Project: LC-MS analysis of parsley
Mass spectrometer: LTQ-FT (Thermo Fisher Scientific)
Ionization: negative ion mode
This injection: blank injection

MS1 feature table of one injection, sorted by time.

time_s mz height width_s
617 336.8586 8.6e3 17
617 482.7888 6.2e3 17
617 554.7187 5.1e3 17
633 588.8970 2.9e5 11
633 520.9098 2.5e5 11
633 656.8842 2.4e5 11
633 452.9226 1.7e5 11
633 384.9353 1.6e5 10
633 724.8710 1.5e5 11
633 316.9480 1.4e5 17
633 792.8587 9.8e4 11
633 248.9608 5.4e4 17
633 860.8469 4.6e4 11
633 928.8348 2.3e4 11
633 622.8915 2.3e4 11
633 690.8786 1.9e4 11
633 758.8663 1.5e4 11
633 996.8223 1.3e4 11
633 554.9044 1.2e4 11
633 826.8537 1.1e4 11
633 1064.8109 7.7e3 11
633 894.8404 7.6e3 11
633 504.9369 7.0e3 13
633 962.8274 6.2e3 11
633 180.9734 5.7e3 13
633 657.3866 5.3e3 11
633 843.1047 4.6e3 13
633 725.3744 4.5e3 11
633 776.8858 4.3e3 13
633 691.3806 4.3e3 11
635 598.8531 2.5e4 10
635 734.8271 1.7e4 10
635 802.8151 8.4e3 13
635 640.9120 7.9e3 13
635 180.9728 7.3e3 13
635 572.9245 6.2e3 13
635 708.8992 5.9e3 10
635 870.8020 5.5e3 10
635 604.8721 5.4e3 13
635 436.9494 4.9e3 13
638 666.8405 2.2e4 10
638 530.8660 2.2e4 10
638 394.8910 2.0e4 10
638 462.8784 1.5e4 10
638 326.9035 9.2e3 11
638 608.8088 5.6e3 13
638 676.7958 5.3e3 13
773 341.1088 5.5e3 16
777 387.1142 8.5e3 16
2801 336.8586 8.8e3 10
2801 482.7889 4.6e3 14
2821 336.8587 2.0e4 13
2821 482.7890 9.5e3 13
2821 408.7886 8.1e3 13
2949 336.8587 7.0e3 12
3506 325.1845 4.5e3 374
3703 329.2336 4.7e3 41
3740 242.1764 3.4e4 21
3747 242.1764 3.5e4 14
3913 387.2867 4.4e3 23
4088 285.1264 6.0e3 32
4180 280.9834 5.6e3 49
4225 325.1846 1.7e4 175
4357 431.1716 7.9e3 20
4364 580.9642 8.9e3 82
4370 252.0749 9.6e3 10
4390 526.2274 7.6e3 17
4390 644.9598 5.9e3 61
4392 253.0780 2.2e4 18
4392 526.2101 1.6e4 29
4392 736.6933 1.5e4 30
4392 381.0527 6.1e3 29
4392 502.2918 5.1e3 27
4392 381.0645 5.0e3 47
4392 251.0640 4.4e3 27
4394 581.5885 1.7e4 11
4394 581.5810 1.6e4 13
4394 562.9568 1.5e4 29
4394 516.9765 1.4e4 29
4394 480.4402 1.3e4 10
4394 967.4318 1.2e4 32
4394 613.8978 1.2e4 8
4394 690.6325 1.1e4 13
4394 480.4522 1.1e4 32
4394 610.5708 8.7e3 29
4394 552.5056 7.9e3 20
4394 482.1048 7.7e3 27
4394 442.0064 7.2e3 22
4394 251.0754 6.7e3 27
4394 559.4533 6.6e3 27
4394 409.2654 6.5e3 27
4394 480.4943 6.5e3 32
4394 483.0762 6.3e3 32
4394 520.7191 6.3e3 27
4394 381.0495 6.1e3 32
4394 356.4631 5.8e3 29
4394 356.4589 5.7e3 22
4394 251.0764 5.7e3 29
4394 845.0865 5.6e3 29
4394 611.6090 4.8e3 29
4394 526.1801 4.7e3 16
4394 480.4298 4.7e3 15
4394 517.3483 4.6e3 29
4394 334.8600 4.6e3 27
4396 503.1497 7.3e4 27
4396 1060.2153 5.6e4 29
4396 581.6216 1.6e4 15
4396 526.2319 1.6e4 17
4396 650.0449 1.4e4 27
4396 252.0722 1.4e4 27
4396 480.4703 1.1e4 35
4396 736.7149 1.1e4 13
4396 613.9324 1.1e4 13
4396 552.5403 8.9e3 23
4396 483.7262 7.5e3 34
4396 442.0354 6.9e3 44
4396 839.1701 6.7e3 34
4396 409.2921 6.4e3 13
4396 518.0937 5.4e3 32
4396 613.6969 5.2e3 32
4396 480.4803 4.9e3 20
4396 502.3101 4.6e3 15
4398 251.0712 3.0e6 29
4398 650.0329 2.1e4 36
4398 517.7207 1.6e4 29
4398 480.4624 1.6e4 13
4398 750.2115 1.4e4 32
4398 519.2158 1.4e4 29
4398 748.6496 1.2e4 32
4398 747.0943 1.1e4 32
4398 1124.1261 1.1e4 27
4398 442.0253 1.0e4 25
4398 563.8394 9.1e3 32
4398 675.7563 9.1e3 32
4398 442.0132 8.7e3 29
4398 409.2850 8.4e3 22
4398 847.0773 8.2e3 29
4398 1122.3719 8.1e3 29
4398 381.0582 7.7e3 11
4398 334.8705 7.5e3 20
4398 1348.9357 7.1e3 22
4398 356.4796 6.4e3 35
4398 674.4886 6.3e3 32
4398 1343.8977 6.2e3 29
4398 560.7622 5.7e3 29
4398 581.5666 5.5e3 13
4398 751.7792 5.2e3 29
4398 1354.0171 5.2e3 32
4398 425.0265 5.2e3 27
4398 840.1501 4.8e3 29
4398 520.3427 4.5e3 29
4398 425.0209 4.4e3 27
4398 460.4433 4.3e3 32
4400 581.6062 2.5e4 22
4400 251.0741 2.4e4 27
4400 526.2178 2.2e4 20
4400 650.0243 2.1e4 27
4400 843.1049 1.8e4 29
4400 613.9174 1.7e4 13
4400 480.4579 1.6e4 24
4400 690.6526 1.5e4 25
4400 964.8364 1.5e4 32
4400 614.7457 1.4e4 32
4400 612.6511 1.4e4 29
4400 962.2547 1.3e4 32
4400 1381.2668 1.3e4 24
4400 552.5214 1.3e4 15
4400 1120.6236 1.2e4 27
4400 561.1997 1.2e4 27
4400 677.0283 1.2e4 32
4400 959.6864 1.2e4 32
4400 562.0769 1.1e4 32
4400 850.0293 1.1e4 22
4400 560.3253 1.1e4 32
4400 1105.0271 1.0e4 25
4400 481.1372 1.0e4 29
4400 409.2798 9.6e3 17
4400 673.2260 9.5e3 29
4400 442.0192 9.4e3 27
4400 1004.5746 9.3e3 11
4400 1127.6506 8.8e3 29
4400 518.8411 8.2e3 29
4400 356.4715 7.5e3 30
4400 755.2274 7.4e3 24
4400 603.0741 7.2e3 29
4400 502.2993 7.1e3 20
4400 1125.8861 6.9e3 29
4400 381.0544 6.8e3 13
4400 479.8532 6.7e3 29
4400 334.8671 6.6e3 27
4400 920.8628 6.5e3 27
4400 409.2735 6.4e3 27
4400 841.1328 6.1e3 34
4400 671.9680 5.9e3 32
4400 480.1735 5.4e3 29
4400 519.5908 5.3e3 27
4400 450.5086 4.8e3 29
4400 482.4284 4.7e3 29
4400 425.0163 4.5e3 29
4400 394.6624 4.3e3 20
4402 854.1421 2.0e4 29
4402 297.0768 1.4e4 24
4402 736.7030 1.4e4 36
4402 690.6615 1.3e4 18
4402 552.5279 1.2e4 25
4402 789.3168 7.8e3 13
4402 846.0806 7.5e3 29
4402 356.4675 7.4e3 27
4402 356.4751 7.2e3 29
4402 1227.8049 6.5e3 27
4402 966.1324 5.6e3 29
4402 561.6381 5.2e3 27
4402 315.7352 4.7e3 32
4402 251.0643 4.4e3 11
4402 394.6673 4.3e3 24
4402 562.5167 4.3e3 32
4405 552.5146 9.0e3 29
4405 334.8639 6.9e3 29
4405 615.7986 6.5e3 29
4405 315.7287 5.1e3 27
4405 222.0691 4.9e3 22
4405 581.6284 4.7e3 17
4405 526.2420 4.7e3 22
4405 334.8559 4.6e3 27
4407 581.5954 1.9e4 20
4407 650.0120 1.8e4 22
4407 526.1998 1.8e4 14
4407 613.9056 1.3e4 24
4407 690.6393 1.3e4 20
4407 736.6778 1.2e4 18
4407 480.4456 1.2e4 14
4407 850.0105 9.3e3 14
4407 1104.9955 8.8e3 7
4407 920.8396 6.8e3 12
4407 1227.7703 6.1e3 12
4407 518.4672 5.8e3 32
4407 409.2753 5.6e3 18
4407 381.0441 4.8e3 16
4407 648.0720 4.8e3 34
4409 581.6141 1.4e4 16
4409 526.2238 1.3e4 16
4409 251.0662 6.7e3 7
4409 442.0278 5.5e3 18
4412 1381.2906 6.2e3 34
4412 221.1544 5.4e3 9
4412 236.1046 4.8e3 14
4414 844.1146 7.6e3 13
4414 1138.4312 5.4e3 43
4416 545.2540 9.0e3 27
4416 850.0434 4.7e3 23
4418 251.0688 1.6e4 13
4418 220.1463 8.9e3 11
4420 236.1057 3.4e4 11
4420 220.1472 1.4e4 11
4420 526.2327 8.3e3 20
4420 613.9365 6.5e3 20
4420 480.4741 6.4e3 31
4420 552.5452 5.1e3 32
4422 581.6307 7.0e3 41
4422 650.0531 5.9e3 25
4425 293.1758 2.8e5 16
4427 220.1471 3.2e4 10
4427 480.4806 4.8e3 23
4430 295.1822 6.3e3 12
4432 293.1723 8.9e3 7
4432 236.1028 4.3e3 12
4434 609.3407 3.1e4 18
4434 237.1089 1.3e4 25
4434 581.6056 8.3e3 23
4434 640.2700 8.0e3 23
4434 222.1575 7.6e3 9
4434 526.2165 7.3e3 23
4434 613.9165 5.9e3 23
4434 935.4592 4.6e3 16
4434 671.3109 4.6e3 25
4434 850.0323 4.5e3 16
4434 552.5255 4.4e3 23
4437 293.1757 6.6e5 18
4437 587.3586 1.5e5 18
4437 221.1550 6.3e4 28
4437 220.1471 4.2e4 15
4437 581.5945 8.0e3 18
4437 526.2075 7.6e3 15
4437 625.3142 6.0e3 16
4437 480.4501 6.0e3 13
4437 480.4589 5.5e3 15
4437 690.6477 5.0e3 25
4437 361.1635 4.9e3 34
4437 736.6859 4.8e3 23
4437 552.5154 4.7e3 25
4437 690.6373 4.4e3 20
4439 236.1057 9.0e4 25
4439 237.1085 8.8e3 13
4439 221.1506 5.4e3 28
4439 613.9040 5.1e3 20
4439 687.2826 4.3e3 20
4441 221.1497 4.9e3 25
4443 650.0026 6.7e3 13
4443 526.1989 5.6e3 26
4443 1381.2464 5.1e3 18
4443 613.8900 4.7e3 23
4443 393.1006 4.5e3 25
4445 581.5806 6.8e3 18
4445 526.1892 6.2e3 9
4445 480.4393 4.6e3 23
4483 251.0716 4.5e4 42
4520 251.0717 2.7e4 67
4648 279.1606 1.3e4 24
4701 251.0718 4.8e3 148
4725 330.9802 1.1e4 50
4768 311.1690 4.9e3 318
4861 485.2823 1.3e5 171
4874 340.2037 4.4e3 90
4892 339.2002 2.6e4 229
4902 340.2037 4.6e3 41
5232 784.4479 6.2e3 13
5257 630.9609 1.1e4 211
5277 784.4483 4.7e3 13
5361 380.9770 1.1e4 62
5361 407.2659 5.3e3 354
5376 784.4481 4.5e3 12
5407 581.5906 4.4e3 19
5500 784.4481 5.9e3 12
5527 784.4478 4.7e3 21
5551 581.5923 4.3e3 34
5603 804.5057 1.2e4 12
5603 1088.7953 1.1e4 12
5603 1078.7673 9.9e3 12
5603 784.4478 6.6e3 24
5603 794.4767 6.0e3 15
5603 581.6151 5.4e3 33
5603 854.4886 5.1e3 21
5603 526.2233 4.6e3 30
5603 650.0390 4.3e3 69
5606 581.6044 4.8e3 45
5606 650.0263 4.7e3 36
5606 526.2150 4.5e3 39
5657 581.5922 4.4e3 18
5681 581.6144 4.4e3 12
5684 526.2132 4.4e3 62
5691 581.5962 4.6e3 15
5702 403.2494 8.8e3 24
5740 526.2187 4.8e3 38
5749 526.2027 4.4e3 32
5752 650.0364 4.4e3 32
5758 526.2100 4.4e3 15
5784 650.0314 4.5e3 20
5787 526.2242 5.1e3 44
5805 581.6157 5.4e3 29
5810 1088.7958 9.3e3 17
5810 804.5057 6.5e3 17
5810 1078.7676 5.5e3 17
5810 581.6017 5.5e3 23
5810 650.0247 4.9e3 37
5819 581.6076 5.4e3 60
5819 526.2170 5.2e3 23
5819 425.3276 4.3e3 95
5825 581.5936 4.5e3 17
5862 369.3012 4.9e3 14
5865 581.6189 5.5e3 31
5873 369.3015 6.0e3 20
5873 526.2197 4.9e3 11
5873 650.0333 4.3e3 14
5879 526.2310 4.3e3 23
5882 526.1942 5.1e3 17
5885 526.2265 5.3e3 20
5887 650.0488 4.8e3 31
5893 407.2659 9.6e3 298
5893 581.6277 5.1e3 14
5893 526.2357 4.7e3 20
5904 581.6052 6.1e3 42
5904 526.2154 5.7e3 36
5904 650.0263 4.8e3 34
5910 1089.7984 1.0e4 11
5910 804.5060 9.9e3 11
5910 1078.7676 6.7e3 11
5910 581.5919 6.4e3 25
5910 650.0134 5.6e3 34
5910 854.4883 5.5e3 20
5910 794.4776 4.5e3 11
5918 526.2045 5.7e3 36
5924 581.5793 5.0e3 14
5924 526.1928 4.8e3 19
5926 581.5697 6.3e3 14
5926 526.1838 5.8e3 11
5926 649.9927 5.7e3 17
5941 539.3383 5.2e3 28
5952 1088.7957 3.0e4 14
5952 804.5057 1.8e4 14
5952 1078.7674 1.5e4 14
5952 854.4886 9.6e3 14
5952 794.4772 8.5e3 14
5952 836.4776 5.1e3 14
5952 758.5008 4.8e3 14
5952 784.4481 4.6e3 14
5954 650.0167 6.2e3 33
5954 736.6829 4.7e3 31
5954 613.9060 4.5e3 33
5960 526.1949 5.5e3 11
5962 613.9217 4.3e3 44
